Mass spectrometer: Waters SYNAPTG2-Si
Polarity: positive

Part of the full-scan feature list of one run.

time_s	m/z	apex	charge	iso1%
63	541.887	6.6e3	-	-
63	468.912	6.6e3	-	-
63	583.896	5.2e3	-	-
63	458.859	5.1e3	-	-
63	186.086	4.3e3	-	-
63	144.983	4.0e3	-	-
63	154.967	3.6e3	-	-
63	172.977	3.4e3	-	-
63	68.982	3.1e3	-	-
63	265.017	2.9e3	-	-
63	291.991	2.8e3	-	-
63	526.905	2.8e3	-	-
63	226.989	2.7e3	-	-
63	599.873	2.7e3	-	-
63	425.954	2.6e3	-	-
63	416.915	2.4e3	-	-
63	524.904	2.2e3	-	-
63	530.866	2.0e3	-	-
63	485.894	1.9e3	-	-
63	128.970	1.7e3	-	-
63	560.860	1.5e3	-	-
63	232.928	1.5e3	-	-
63	299.641	1.4e3	-	-
64	540.885	1.1e4	-	-
64	496.909	1.0e4	-	-
64	401.939	9.6e3	-	-
64	243.998	9.3e3	-	-
64	584.895	8.7e3	1	51
64	243.002	6.9e3	-	-
64	582.895	6.1e3	-	-
64	354.935	5.8e3	-	-
64	410.926	5.8e3	-	-
64	414.885	5.5e3	-	-
64	469.915	5.1e3	-	-
64	412.923	4.9e3	-	-
64	372.945	4.7e3	-	-
64	356.931	4.5e3	1	34
64	370.912	4.1e3	-	-
64	572.846	4.1e3	-	-
64	528.870	4.0e3	-	-
